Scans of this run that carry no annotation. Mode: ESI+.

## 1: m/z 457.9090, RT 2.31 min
187.108 100
331.198 27
203.101 26
188.110 17
234.143 17
185.091 15
84.081 12
129.100 12
130.086 9
140.070 9
70.067 8
183.151 8
147.114 7
173.039 7
216.134 6
167.079 6
230.109 6
198.126 5
331.170 5
359.164 5
231.104 5
119.083 5

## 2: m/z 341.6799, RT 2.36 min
110.071 100
306.119 17
86.097 15
324.129 14
221.104 12
267.106 8
249.099 7
252.109 7
111.075 7
253.094 7
207.088 6
288.109 5
141.066 5
176.083 4
270.117 4
280.140 4
187.112 4
156.079 4
261.097 4
289.096 3
212.096 3
155.093 3

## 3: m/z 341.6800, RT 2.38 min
110.071 100
86.097 17
324.131 14
306.121 13
221.105 8
207.088 7
111.075 7
253.094 7
252.112 6
249.099 5
102.056 4
288.110 4
141.065 4
270.121 4
156.079 4
307.124 4
122.072 4
250.083 4
166.086 3
235.081 3
267.110 3
159.080 3

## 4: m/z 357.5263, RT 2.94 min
120.080 100
110.072 70
103.055 16
252.110 15
86.098 14
121.084 14
244.166 14
311.145 12
234.099 8
195.087 7
183.113 6
167.093 6
129.101 6
242.074 6
337.200 6
136.075 5
111.072 5
178.132 5
200.141 5

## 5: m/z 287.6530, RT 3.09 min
110.071 100
209.103 68
192.077 49
136.086 46
181.108 46
120.080 39
166.060 31
86.097 19
148.087 14
257.138 9
111.074 8
182.112 7
193.079 6
285.132 6
210.106 6
164.083 5
137.088 5
212.117 5
138.066 5
83.061 3
167.063 3
95.061 3

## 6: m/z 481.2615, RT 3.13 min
481.263 100
86.096 14
110.071 10
136.075 7
249.120 7
215.139 6
120.084 5
187.144 4
185.128 4
121.078 4
267.145 4

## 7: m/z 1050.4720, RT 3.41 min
1050.468 100
447.259 96
604.221 45
961.418 42
448.262 39
245.127 33
360.152 32
848.337 31
562.284 26
358.211 24
489.198 19
586.209 17
403.147 17
473.239 16
962.425 15
605.220 13
217.135 12
849.342 12
289.117 11
944.403 10
563.290 9
831.319 9

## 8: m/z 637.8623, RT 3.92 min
536.234 100
537.237 97
542.250 93
538.237 45
186.123 31
543.251 24
540.230 21
520.266 16
214.118 16
285.152 15
522.246 14
539.238 14
524.241 13
227.175 12
141.102 12
502.261 11
554.242 10
298.212 9
199.181 9
555.255 9
501.220 8
500.205 7

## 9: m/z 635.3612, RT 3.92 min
536.232 100
537.235 29
554.245 11
538.231 10
542.247 8
214.117 5
520.263 5
186.122 4
518.224 3
227.171 3
555.249 3
540.231 2
228.130 2
285.154 2
120.079 2
522.242 2
536.309 2
484.249 2
539.231 2
199.181 2
148.008 2
268.122 2

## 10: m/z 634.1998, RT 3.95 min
536.232 100
537.234 30
554.241 20
212.102 11
200.139 7
351.199 7
519.274 7
228.132 7
136.075 7
110.070 6
555.240 5
129.100 5
183.113 5
261.134 5
565.296 5
120.082 5
538.227 5
204.133 5
518.227 4
205.100 4
159.087 4
233.165 4

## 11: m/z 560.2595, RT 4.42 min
560.257 100
558.241 18
506.228 11
524.237 11
557.246 8
525.241 6
554.240 6
120.080 5
337.250 5
555.244 5
144.098 5

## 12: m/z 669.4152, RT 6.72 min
669.416 100

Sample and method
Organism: Mus musculus
MS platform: impact
Method: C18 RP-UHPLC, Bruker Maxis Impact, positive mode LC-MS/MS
